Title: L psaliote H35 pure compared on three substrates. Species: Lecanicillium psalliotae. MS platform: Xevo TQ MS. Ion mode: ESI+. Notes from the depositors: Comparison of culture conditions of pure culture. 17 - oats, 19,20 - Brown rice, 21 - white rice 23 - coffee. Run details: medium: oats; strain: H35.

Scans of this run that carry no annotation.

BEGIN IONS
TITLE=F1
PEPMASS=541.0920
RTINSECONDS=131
111.0452 83
180.0864 96
188.0264 72
249.0130 96
253.0406 74
262.0757 286
278.0032 74
279.9845 109
304.9883 96
317.0205 87
329.9816 72
333.0593 77
335.0358 107
337.9587 76
349.0408 90
352.9958 79
357.0539 81
373.0571 68
375.0673 458
383.0362 212
392.0342 77
401.0155 109
401.0447 520
402.0505 85
415.0641 765
419.0513 298
420.8676 92
433.0681 999
433.0890 285
434.0757 496
435.0707 162
440.0653 212
442.0609 90
476.2146 68
484.0085 70
523.0606 116
END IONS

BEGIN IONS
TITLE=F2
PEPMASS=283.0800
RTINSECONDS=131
104.9659 137
119.0364 70
136.0406 87
136.0582 63
150.0771 999
151.0191 185
151.0846 65
162.0474 86
163.0249 203
171.0262 84
184.9128 109
187.0159 106
196.9906 96
197.0065 114
199.9897 65
199.9989 68
213.8850 67
223.0641 83
239.0313 122
239.0643 89
240.0491 66
242.9778 63
243.9886 98
245.0799 63
246.0122 200
249.0005 77
256.0912 64
266.0123 80
266.0335 92
266.1021 186
266.2529 119
267.0046 100
267.0521 111
267.0750 77
268.0522 74
269.0665 130
END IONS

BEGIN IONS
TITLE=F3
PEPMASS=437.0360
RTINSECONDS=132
145.0110 65
159.0258 86
166.9694 87
173.0416 117
177.0343 90
185.0386 74
188.9985 166
203.0097 71
203.0463 91
211.0171 125
216.0852 85
225.0333 437
227.0475 111
228.0517 67
231.0094 135
243.0439 710
244.0444 60
249.0125 95
253.0286 242
257.0222 107
257.0594 999
258.0613 58
269.0213 85
271.0393 179
285.0527 139
293.0201 71
308.1438 85
308.1640 63
315.0241 64
321.0176 155
329.0051 90
329.0619 56
333.0390 161
359.0162 58
377.0052 180
397.2755 59
END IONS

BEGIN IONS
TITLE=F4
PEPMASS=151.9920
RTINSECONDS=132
72.9321 20
72.9420 29
93.0090 16
95.0442 12
108.0339 34
108.0428 49
109.0487 34
109.0564 31
110.0346 243
110.0570 65
111.9726 16
113.9648 173
115.0000 49
123.0548 24
125.0375 23
126.0531 51
133.0063 29
134.0475 120
134.0566 44
135.0315 999
136.0139 146
136.0319 35
136.0411 69
137.0332 30
138.0167 24
139.0284 12
END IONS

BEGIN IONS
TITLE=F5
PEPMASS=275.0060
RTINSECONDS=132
62.0589 61
96.0893 34
135.0402 79
135.0479 61
150.9226 33
152.9948 42
158.0643 59
162.0383 33
180.0894 36
185.0009 95
186.0250 47
191.0334 999
192.0385 124
195.9825 37
201.0484 381
211.0300 41
213.0374 62
216.9991 43
230.0086 46
230.0449 47
231.0723 45
232.0802 109
233.0661 59
233.9612 38
234.0664 37
234.9941 74
236.0171 39
247.0558 115
247.0743 38
248.0717 40
257.0176 71
258.0536 37
260.1350 38
END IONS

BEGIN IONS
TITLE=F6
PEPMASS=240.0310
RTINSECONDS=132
84.0419 113
112.0319 200
123.9882 223
129.9833 124
131.0173 119
136.0728 159
138.9921 153
140.9778 234
147.0446 237
152.0690 124
153.9998 139
155.0726 147
156.0230 927
156.9660 442
158.0820 283
174.0293 176
174.0424 174
180.0659 292
180.9733 179
183.1837 289
191.2083 150
196.0073 182
198.9827 798
199.0191 718
199.9948 386
200.0112 999
200.0500 312
201.0073 201
201.0262 210
202.0256 647
222.0754 574
222.9700 174
223.0232 245
224.0178 119
225.0309 124
226.0624 153
END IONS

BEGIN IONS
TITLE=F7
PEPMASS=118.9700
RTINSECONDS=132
67.0305 880
77.0116 300
89.0295 404
92.0252 999
94.0365 331
94.0423 362
103.0586 309
END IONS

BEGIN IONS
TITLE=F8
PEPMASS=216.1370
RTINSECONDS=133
76.0721 170
83.9803 133
92.8970 114
105.0692 92
112.0333 111
116.1090 453
117.1129 98
128.1042 139
129.0038 79
130.0422 83
141.0212 82
145.0077 117
169.0586 243
170.0722 114
171.0234 331
172.0466 87
174.0327 999
174.0896 174
175.0075 85
175.0240 243
175.0388 295
177.9205 101
179.0193 89
182.9964 265
183.0131 95
183.9287 133
190.0877 78
191.0690 104
197.0348 155
198.9943 126
200.0232 104
200.0495 183
200.0722 231
201.0490 225
202.0059 199
202.0332 266
END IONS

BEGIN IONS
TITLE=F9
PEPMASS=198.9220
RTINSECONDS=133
72.9865 999
84.0465 89
97.9693 160
99.0438 121
106.9921 282
110.0152 257
114.0173 156
114.0528 86
116.9718 373
118.9780 91
129.0112 96
130.0182 111
130.0402 91
135.9707 106
138.0094 86
140.0172 96
140.9506 237
142.9119 131
144.0731 368
147.9965 116
157.0013 172
157.0108 215
158.0064 323
158.0480 136
158.9993 149
159.0199 519
159.0304 152
159.9942 156
160.0370 91
162.0684 96
163.0884 146
176.9686 91
182.0423 824
183.0384 101
183.9393 187
END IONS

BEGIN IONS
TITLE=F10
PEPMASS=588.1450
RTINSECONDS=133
137.0651 107
143.0816 85
180.0826 87
226.7451 116
236.9980 70
245.9390 50
259.0622 114
259.0800 87
261.0576 62
277.0267 60
284.0789 83
288.0686 467
289.0726 56
295.0552 52
299.0156 79
328.0284 87
363.9515 58
365.1009 53
372.0703 200
374.9216 56
379.0592 87
425.0048 70
428.0780 182
428.0958 51
430.0133 60
444.0560 66
445.0597 173
456.0782 999
457.0757 210
460.0827 52
499.8114 78
507.2990 72
527.0862 54
555.8427 81
563.1557 60
571.2330 68
END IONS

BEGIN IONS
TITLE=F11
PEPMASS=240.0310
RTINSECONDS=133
112.0322 57
123.9832 99
124.9747 40
128.0692 53
140.9197 46
142.9164 38
147.0234 39
150.1349 43
153.9955 63
156.0207 474
157.0268 42
158.9001 47
159.0398 49
169.9927 66
171.0248 65
172.0265 218
174.0349 267
175.0420 42
181.9995 51
183.9359 44
183.9817 61
184.0068 72
196.0531 87
197.9883 48
198.0352 40
199.0143 59
200.0015 999
201.0092 55
202.9874 40
214.0108 78
216.0109 105
222.0329 94
223.0296 426
223.0979 86
225.0301 48
226.0721 66
END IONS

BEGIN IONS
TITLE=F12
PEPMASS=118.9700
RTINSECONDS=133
77.0173 250
91.0345 264
92.0185 326
93.0250 250
94.0376 999
94.0658 702
103.0293 281
END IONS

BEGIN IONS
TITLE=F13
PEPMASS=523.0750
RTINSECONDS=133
180.0878 999
200.0010 405
201.0779 175
231.0172 227
231.9880 202
232.0003 206
234.0113 518
243.9932 164
250.0594 260
257.1200 165
287.0129 386
292.0653 268
309.0205 211
328.0082 443
335.0354 160
345.9731 505
347.1020 371
368.0399 209
373.0344 227
374.0830 221
382.0909 175
382.1058 231
389.0264 185
394.0632 175
421.0288 190
433.2714 190
435.9133 443
440.9819 155
443.0035 155
449.0816 227
455.0233 155
458.0538 228
462.9463 185
473.9457 216
496.0912 170
505.1108 242
END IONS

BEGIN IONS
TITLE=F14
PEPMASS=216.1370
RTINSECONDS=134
85.0646 528
110.9580 90
112.0329 109
116.1057 999
124.8961 81
127.0153 214
128.1014 162
132.0054 128
135.0358 547
136.0635 176
141.0176 157
142.0095 95
142.0699 81
143.0765 138
159.0213 86
160.0011 81
163.0224 124
170.0306 86
171.0196 128
171.0677 90
172.0760 100
173.0849 143
174.0347 850
174.0538 121
177.0627 477
177.0801 249
177.8747 295
178.0382 100
178.0671 85
179.0296 227
188.0994 128
196.9981 200
197.0387 195
200.0539 204
201.0445 427
202.0592 209
END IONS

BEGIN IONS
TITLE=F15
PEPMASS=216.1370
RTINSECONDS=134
85.0684 216
85.1141 221
109.9873 153
114.0143 142
116.9733 411
117.1109 121
118.0713 174
130.0438 412
140.9875 148
142.9089 185
143.0835 164
149.0538 153
152.9848 280
156.0193 285
166.0128 142
174.0178 151
174.0314 999
175.0044 311
176.0236 266
177.0240 127
179.0349 232
181.0271 253
182.0091 121
188.0993 269
189.0406 127
190.0943 185
190.1168 269
198.0309 185
198.9883 132
199.0518 607
200.0042 121
201.0410 301
201.0889 343
202.0149 185
202.0633 142
203.9853 143
END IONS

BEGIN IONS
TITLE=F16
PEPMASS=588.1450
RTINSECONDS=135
113.0457 111
136.0580 59
137.0426 44
242.0643 49
259.0728 234
260.0763 116
261.0747 69
271.0302 108
278.0883 62
288.0782 260
303.9669 56
304.0721 54
314.9488 74
325.9348 44
329.9813 59
333.0958 52
354.0485 70
365.0416 54
384.0950 54
400.0595 51
418.8075 44
428.0583 70
438.0659 96
444.0528 162
445.0511 69
446.0437 157
446.1128 69
456.0768 999
456.1203 56
457.0777 289
458.0742 72
468.0172 78
468.4432 54
479.9954 78
527.1248 114
550.2138 46
END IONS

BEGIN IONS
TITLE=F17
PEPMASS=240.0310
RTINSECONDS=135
110.0145 94
112.0413 103
112.0533 135
124.0404 148
128.0764 99
141.9939 120
144.1050 194
152.0707 112
153.9943 252
154.9961 99
156.0133 324
156.0244 766
169.9890 244
171.0264 527
172.0256 487
174.0331 545
176.0463 132
180.0613 346
182.0925 158
183.0628 117
184.0005 214
184.0096 100
196.0485 112
197.0181 125
197.0479 117
197.9818 190
199.9999 679
200.0171 999
200.9988 110
201.0337 237
202.0338 97
214.0135 112
217.0273 107
222.0735 97
223.0359 428
224.0896 102
END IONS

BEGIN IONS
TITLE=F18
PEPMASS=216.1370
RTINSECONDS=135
76.0741 91
98.0976 69
101.0570 76
116.1082 128
134.0571 170
141.0091 78
142.9072 66
146.0524 91
148.9992 159
150.0001 72
156.0278 212
156.9763 62
158.0448 67
159.0120 72
160.1343 69
170.0693 54
173.0467 54
174.0324 490
175.0103 999
175.0413 173
175.0965 61
176.0048 305
176.0808 86
176.9778 56
177.0502 64
178.0425 59
178.9680 69
178.9981 108
179.9866 64
182.9615 94
184.0556 101
190.0504 74
201.0401 99
201.1049 79
202.0318 128
216.1347 116
END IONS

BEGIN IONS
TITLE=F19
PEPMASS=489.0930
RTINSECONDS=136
152.0578 340
202.9472 240
254.0123 218
255.0657 207
255.0841 192
257.9874 240
263.0214 322
265.0374 239
283.0602 358
289.0211 281
298.9886 420
309.0168 565
309.0341 373
309.0508 319
315.0869 732
316.9810 250
316.9971 999
317.0278 214
323.0428 400
323.0553 688
327.0492 285
333.1049 655
334.1048 504
345.0626 192
361.9758 229
410.0940 273
425.0504 217
426.0668 218
430.1732 270
436.0288 643
454.0152 578
454.0424 921
455.0304 679
455.9993 192
472.0147 460
472.0480 378
END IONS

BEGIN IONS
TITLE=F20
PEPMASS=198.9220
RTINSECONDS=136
72.9883 178
88.9854 455
98.0075 147
106.9897 493
106.9964 163
113.0132 159
115.9873 129
116.9785 625
117.9820 184
119.9100 154
131.0694 190
139.0107 135
142.0466 999
145.0558 117
146.0050 154
151.0866 147
153.0006 134
154.0136 135
157.0097 154
158.0002 516
158.0424 540
159.0721 178
160.0368 135
161.0330 141
170.0601 123
174.0287 338
174.0647 135
180.0704 326
180.1522 670
180.1897 141
181.9842 135
182.0005 586
182.0444 321
183.9967 138
184.0600 172
185.0017 135
END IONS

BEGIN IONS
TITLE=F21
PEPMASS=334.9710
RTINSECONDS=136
136.0608 556
164.1922 288
180.0826 319
180.0926 459
181.9793 191
182.9637 279
186.0770 307
190.0456 194
192.9470 632
204.0851 396
204.8081 188
206.0867 569
206.8922 375
210.9611 657
220.1214 322
234.0340 231
237.9338 191
245.0178 253
254.9457 489
271.1104 250
278.0291 700
278.0735 183
288.0132 591
296.0317 999
296.2122 197
297.0324 185
298.0761 316
311.2737 410
318.0527 203
324.8843 228
END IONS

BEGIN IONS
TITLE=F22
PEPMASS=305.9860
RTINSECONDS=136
109.0706 11
136.0621 999
163.9915 16
164.9527 12
175.0596 11
180.9725 53
182.0000 11
182.9613 21
182.9885 30
198.9787 32
207.9821 96
208.9879 14
225.9922 107
226.9533 14
226.9747 41
229.1360 10
234.0741 17
262.0712 41
264.1234 13
266.0212 18
270.0827 18
275.0638 12
287.0625 13
290.0593 21
END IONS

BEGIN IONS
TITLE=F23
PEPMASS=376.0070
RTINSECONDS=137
72.0833 20
74.0243 35
86.0982 38
149.0275 21
166.0533 80
167.0561 15
182.0022 13
185.1648 46
198.9911 22
229.0205 17
233.9980 15
247.0306 34
254.9979 41
256.0009 16
265.1167 15
273.0082 107
274.0050 13
279.1397 42
288.0169 25
288.0919 33
291.0193 114
292.0261 23
293.1493 18
298.9883 296
299.9756 14
299.9930 69
316.9983 999
318.0018 170
318.0661 34
335.0087 840
335.0444 15
336.0133 117
337.0077 18
338.0377 18
353.0148 83
354.0278 24
END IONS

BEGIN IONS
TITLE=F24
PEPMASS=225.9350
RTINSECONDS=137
70.9530 74
109.0285 23
124.8989 29
126.0030 24
137.9692 28
140.0713 34
141.1051 61
142.0437 39
142.9066 145
143.0285 32
145.0631 225
146.0679 47
158.1558 39
163.0786 32
165.9212 23
169.0187 999
170.0235 83
173.0570 64
174.0538 52
181.0990 53
183.9275 66
185.9759 31
187.0278 360
190.0522 63
191.0687 145
199.1015 22
207.0293 23
208.0962 170
208.1059 58
209.0744 27
210.0454 376
210.0660 50
211.0199 59
211.0354 69
212.0817 23
221.7457 79
END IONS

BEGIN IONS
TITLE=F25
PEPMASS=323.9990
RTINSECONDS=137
70.0649 149
140.0307 175
169.0192 172
184.0499 674
206.1141 298
207.9912 149
208.1592 169
223.0312 415
223.1122 169
232.0517 255
235.0055 966
236.0588 378
239.0194 175
245.1027 146
250.0282 155
251.0199 229
261.0386 298
262.0368 393
264.0058 304
265.0385 495
268.9386 341
277.9874 172
278.0188 186
281.9987 250
285.0593 173
289.0761 242
291.0275 230
294.0292 258
306.0070 999
307.0036 272
307.0639 151
308.0495 405
308.0796 400
309.0337 169
309.0655 613
310.1300 178
END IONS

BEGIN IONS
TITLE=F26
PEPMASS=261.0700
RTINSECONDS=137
120.0434 307
128.0703 137
130.0638 205
150.0563 213
151.0404 142
164.0751 152
173.0659 519
180.9662 738
182.9638 152
184.0846 169
186.1158 226
187.0653 248
187.1230 345
188.1078 312
190.0820 144
197.0053 131
198.9818 150
202.0734 350
205.0653 302
206.0781 383
214.0443 197
215.0854 289
215.1004 240
215.1226 160
216.0590 194
216.0714 204
217.0453 197
221.9933 281
233.0646 304
233.0986 185
234.0752 999
234.2899 148
235.0790 323
243.1095 621
244.0663 259
246.0740 150
END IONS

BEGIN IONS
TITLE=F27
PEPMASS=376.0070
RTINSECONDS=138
74.0249 510
75.0245 218
86.0987 259
131.0134 137
166.0381 155
166.0531 828
183.1525 360
185.1620 532
202.1121 149
206.1084 195
218.9398 155
228.9664 172
245.0546 169
246.1305 223
251.0595 149
252.9879 209
262.1343 212
263.1006 263
273.9937 192
276.0604 180
289.0421 169
297.0297 197
299.0159 357
315.0559 181
316.9992 999
317.0333 300
318.0705 195
334.0888 139
335.0032 400
335.0236 376
336.0125 192
336.1663 143
339.0260 137
340.1531 192
358.9623 155
359.0835 192
END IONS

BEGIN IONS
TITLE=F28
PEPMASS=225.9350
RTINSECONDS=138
126.0159 16
141.0249 26
142.0008 19
142.0534 12
142.9065 42
145.0667 35
151.0103 11
165.0301 16
169.0191 999
170.0216 50
183.9330 49
185.9843 19
187.0295 427
187.9911 14
188.0352 10
191.0698 16
193.0842 27
205.0381 24
207.0366 15
208.0939 20
210.0448 230
211.0296 92
211.0488 20
211.0655 13
END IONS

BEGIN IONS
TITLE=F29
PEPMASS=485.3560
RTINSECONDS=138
102.0916 34
136.0631 19
153.0174 14
153.1460 37
154.9710 15
181.9757 18
184.1677 116
185.1788 16
202.0206 22
264.9715 19
270.9849 14
272.1235 18
284.1107 26
299.1462 15
302.1903 24
302.2015 15
303.2002 18
337.0906 29
340.1285 15
354.0075 13
363.0180 20
370.1633 17
371.0306 19
385.2621 34
385.2811 33
386.2590 14
387.2792 15
423.6519 22
425.0475 70
425.0686 46
427.9981 31
441.0773 32
443.0629 76
444.0379 13
461.0835 42
485.3589 999
END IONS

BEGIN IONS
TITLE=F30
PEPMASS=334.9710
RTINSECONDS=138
85.0625 131
146.0604 231
154.9752 67
158.0612 93
162.0773 76
174.0525 134
180.9929 72
204.0794 62
205.9351 72
207.9924 103
211.0265 68
220.1203 999
221.1254 220
237.0937 103
248.0559 91
248.9955 100
251.0248 155
252.0420 82
252.9986 140
278.0131 96
288.0182 104
288.0640 67
293.0207 75
298.0455 148
299.0337 84
300.0503 219
301.1026 68
316.0631 94
317.0297 163
317.0549 313
317.0738 67
318.0639 535
319.0628 303
319.0855 67
320.0795 329
321.0632 67
END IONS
